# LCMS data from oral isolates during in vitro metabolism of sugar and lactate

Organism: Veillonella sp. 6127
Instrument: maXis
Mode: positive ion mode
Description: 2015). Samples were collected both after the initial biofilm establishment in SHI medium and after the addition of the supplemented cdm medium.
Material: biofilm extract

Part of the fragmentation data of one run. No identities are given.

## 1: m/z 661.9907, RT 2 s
188.917  116
360.323  102
411.842  93
478.675  76
527.765  108
538.725  71
544.682  106
589.154  108
641.728  88
659.981  999

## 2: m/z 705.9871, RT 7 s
352.019  165
436.023  159
582.016  185
602.023  304
617.968  168
644.006  999
645.008  321
649.991  151
658.558  209
705.978  576

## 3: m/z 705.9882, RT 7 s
477.995  83
509.378  90
540.011  90
602.026  109
613.746  100
644.008  999
645.007  264
646.049  100
679.773  84
703.323  91

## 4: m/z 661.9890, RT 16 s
288.915  62
316.972  62
394.856  94
397.931  63
398.896  74
434.879  66
481.090  70
528.853  69
602.018  64
659.984  999

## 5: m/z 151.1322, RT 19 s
118.062  45
120.080  134
123.079  32
128.019  59
132.002  62
134.096  279
135.104  999
136.107  134
149.118  31
151.131  247

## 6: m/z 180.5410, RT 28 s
94.059  208
119.050  329
123.042  235
136.076  999
142.018  159
150.981  428
159.025  161
165.054  412
169.029  276
170.000  175

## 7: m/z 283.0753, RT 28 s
150.983  879
155.079  706
173.151  695
184.947  944
185.098  695
203.037  716
206.941  792
207.035  781
219.074  999
235.126  934

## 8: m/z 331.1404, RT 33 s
128.986  69
174.995  78
177.002  70
177.025  128
177.063  999
178.066  106
211.037  126
229.047  107
230.046  73
271.060  72

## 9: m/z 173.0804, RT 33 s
125.079  132
128.950  128
132.005  192
136.925  153
141.980  134
149.067  126
150.016  145
150.970  122
156.961  147
173.078  999

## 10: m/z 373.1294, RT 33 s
155.081  154
162.029  177
199.041  222
217.055  300
219.055  220
221.094  219
237.063  277
316.122  149
371.127  532
373.124  999

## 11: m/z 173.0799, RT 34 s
98.986  145
128.032  150
131.999  175
132.018  124
145.116  113
151.960  115
153.956  135
164.020  130
170.912  111
173.077  999

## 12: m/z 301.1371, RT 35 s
110.071  999
136.075  196
155.081  979
166.059  122
228.110  329
229.047  190
238.988  166
247.060  122
258.050  112
301.133  364

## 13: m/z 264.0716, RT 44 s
125.071  98
149.033  200
167.076  111
176.055  215
181.097  488
203.078  999
221.092  128
235.073  167
241.074  300
255.064  126

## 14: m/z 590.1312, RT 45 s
255.068  134
283.041  477
301.051  636
302.053  215
319.060  554
321.062  132
526.142  105
527.127  999
528.134  206
529.127  269

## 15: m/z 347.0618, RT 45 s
181.096  676
237.051  606
255.062  462
264.068  688
267.077  895
283.040  404
295.057  309
299.015  460
301.052  999
319.060  344

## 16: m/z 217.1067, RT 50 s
138.099  127
157.073  110
163.142  104
164.975  118
165.003  104
174.989  129
181.054  127
196.916  110
202.156  125
217.103  999

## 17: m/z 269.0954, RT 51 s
155.970  412
167.078  419
171.107  472
178.027  493
185.074  419
190.960  560
205.089  999
219.054  412
229.061  479
251.030  419

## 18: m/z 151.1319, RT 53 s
90.903  48
120.078  40
127.989  41
132.001  50
132.087  42
134.095  320
135.068  56
135.103  999
136.104  121
151.130  225

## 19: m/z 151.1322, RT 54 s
107.077  50
115.048  56
118.064  50
128.018  60
132.007  69
134.096  246
135.103  999
136.107  89
138.090  51
151.130  289

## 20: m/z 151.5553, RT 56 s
120.082  78
121.080  54
122.099  51
129.024  53
132.012  47
133.917  54
134.095  443
135.104  999
136.109  253
143.042  55

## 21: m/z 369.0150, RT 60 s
120.975  635
186.990  598
235.863  607
247.933  644
266.913  598
314.285  756
338.996  588
339.994  598
351.000  607
359.246  999

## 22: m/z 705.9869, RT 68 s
272.942  110
320.960  112
381.124  151
456.003  149
504.007  130
573.244  139
602.008  387
644.006  999
650.478  139
690.012  118

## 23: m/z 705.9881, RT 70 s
257.146  90
403.020  106
502.922  90
555.444  110
562.955  99
583.028  87
602.023  242
622.032  215
644.007  999
645.011  90

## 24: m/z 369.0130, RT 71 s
187.966  792
199.179  792
218.863  999
228.933  975
237.958  779
330.995  804
341.660  840
348.003  926
354.885  865
358.011  816

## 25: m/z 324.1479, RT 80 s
143.974  413
167.092  834
168.094  393
203.062  537
225.125  441
236.924  462
249.251  420
285.276  999
305.033  413
322.163  455

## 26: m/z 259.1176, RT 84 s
109.102  659
122.105  640
148.016  621
180.064  611
187.170  679
201.186  621
204.070  698
236.943  611
257.092  999
257.244  989

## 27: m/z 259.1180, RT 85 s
111.981  660
121.102  632
153.103  707
167.178  603
171.029  736
173.156  622
217.006  641
223.962  622
244.081  792
257.247  999

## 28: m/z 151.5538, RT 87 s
104.052  117
106.004  112
107.073  112
118.062  193
120.081  283
132.005  193
134.096  535
135.104  999
135.126  128
136.105  678

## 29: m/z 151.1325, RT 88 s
113.071  83
119.080  74
120.082  93
128.028  71
132.003  202
134.098  250
134.999  73
135.103  999
136.109  133
151.130  152

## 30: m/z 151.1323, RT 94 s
93.066  85
106.064  74
118.060  81
120.082  289
127.962  88
132.006  104
134.096  532
135.104  999
136.109  143
137.114  83

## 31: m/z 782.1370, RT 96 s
143.071  53
144.080  999
145.084  128
161.107  684
162.110  101
477.989  37
622.027  300
623.028  45
644.002  46
756.945  39

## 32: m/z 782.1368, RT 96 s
144.080  999
145.083  140
161.107  444
162.110  68
622.025  184
623.027  37

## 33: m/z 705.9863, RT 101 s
313.981  113
448.879  87
496.072  88
581.986  85
582.021  209
602.016  106
644.006  999
645.006  230
703.983  87
705.980  297

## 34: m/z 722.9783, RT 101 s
307.991  160
417.889  110
487.945  123
582.996  123
587.777  123
606.769  112
622.039  142
644.006  999
645.019  234
702.959  118

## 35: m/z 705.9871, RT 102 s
185.128  118
418.353  150
515.993  131
562.025  131
579.761  151
582.005  172
602.026  349
644.006  999
645.014  244
705.977  312

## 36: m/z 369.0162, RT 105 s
202.952  524
229.008  540
248.981  524
290.948  612
323.987  572
329.346  532
330.018  717
348.993  540
349.019  548
359.245  999

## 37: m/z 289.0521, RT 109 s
149.042  157
188.039  204
206.050  159
209.050  242
243.041  999
259.154  149
261.050  818
262.053  160
279.063  542
280.069  300

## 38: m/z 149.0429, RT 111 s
106.998  62
120.079  105
124.012  63
128.952  66
131.026  70
132.003  310
134.095  527
135.104  999
136.106  93
147.030  70

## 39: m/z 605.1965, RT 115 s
299.071  283
300.077  146
317.081  380
335.093  459
345.073  999
346.076  302
363.086  926
364.089  245
559.191  262
560.194  141

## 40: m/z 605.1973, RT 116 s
291.040  108
299.070  266
317.080  503
318.085  183
335.088  452
336.095  220
345.076  510
346.070  130
363.085  999
559.188  163

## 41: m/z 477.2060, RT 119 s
235.076  207
271.095  368
281.080  580
283.104  920
284.110  214
289.106  176
299.090  941
300.093  174
317.101  999
477.200  346

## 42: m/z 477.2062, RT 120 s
253.085  164
271.096  192
281.081  605
283.105  724
284.111  113
289.107  235
299.091  999
300.094  87
317.101  978
477.200  227

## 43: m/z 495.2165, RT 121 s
253.082  315
297.054  514
299.089  686
315.063  373
317.101  999
465.175  397
466.175  340
477.199  576
493.173  345
495.211  722

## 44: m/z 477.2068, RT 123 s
261.122  58
271.096  57
280.095  145
281.078  42
283.105  999
284.107  159
299.089  80
300.093  34
317.102  79

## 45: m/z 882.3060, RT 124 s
333.049  326
335.049  220
361.046  573
362.061  647
363.051  247
380.074  821
575.161  329
577.161  241
622.181  999
623.182  327

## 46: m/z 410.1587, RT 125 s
136.076  51
155.080  80
245.043  52
261.122  118
280.097  999
281.101  91
299.070  79
317.080  169
318.083  59
335.091  140

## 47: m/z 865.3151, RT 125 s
299.071  184
317.080  324
335.093  386
345.075  739
346.080  197
363.084  695
364.092  160
559.184  272
605.189  999
606.194  422

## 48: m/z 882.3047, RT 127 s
315.045  143
335.089  191
362.062  391
363.063  146
380.074  999
381.077  278
575.149  219
622.178  770
623.184  654
624.184  381

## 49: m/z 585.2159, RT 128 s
299.071  273
317.081  315
325.092  302
327.224  313
335.091  254
345.070  249
407.105  244
565.199  421
583.223  450
585.209  999

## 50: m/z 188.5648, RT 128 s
107.049  175
118.937  63
137.050  128
146.056  113
150.036  86
159.043  107
168.050  483
174.153  63
176.049  66
177.054  999

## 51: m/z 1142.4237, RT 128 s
317.076  106
362.063  564
363.077  119
380.075  999
381.081  308
511.509  112
543.543  107
622.176  776
623.181  455
882.288  114

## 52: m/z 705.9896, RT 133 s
338.932  112
379.002  106
457.713  106
497.931  101
582.010  173
602.018  285
644.006  999
645.002  120
665.953  103
705.983  159

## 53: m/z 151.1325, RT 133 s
106.068  62
119.074  66
120.080  168
131.950  60
132.003  171
132.083  61
134.098  384
135.104  999
136.109  138
151.130  246

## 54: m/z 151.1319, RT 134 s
95.072  85
105.072  108
111.004  77
120.079  276
132.001  77
134.096  919
135.103  999
136.108  176
148.128  80
151.132  155

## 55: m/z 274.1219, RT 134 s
101.948  164
130.065  999
131.067  222
136.934  141
158.962  190
191.100  145
211.037  158
247.085  145
258.123  147
274.123  151

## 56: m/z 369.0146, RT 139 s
246.919  718
255.992  749
297.993  614
298.911  635
329.083  677
332.224  624
339.222  677
349.003  728
350.008  718
355.941  999

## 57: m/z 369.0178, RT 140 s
129.049  563
207.118  598
300.068  572
323.221  580
330.952  589
335.952  658
339.166  623
341.233  811
348.998  999
360.016  845

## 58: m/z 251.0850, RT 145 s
184.963  83
198.133  86
209.940  97
211.000  82
212.067  98
227.073  97
232.922  92
237.108  82
249.122  180
251.081  999

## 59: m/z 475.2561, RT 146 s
181.094  67
245.096  45
247.102  86
249.120  449
251.082  999
252.085  171
267.131  59
291.118  39
293.075  48
360.152  42

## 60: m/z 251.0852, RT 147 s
122.015  97
147.093  99
151.029  102
153.105  92
189.026  107
233.083  97
233.853  101
249.072  101
249.127  116
251.082  999
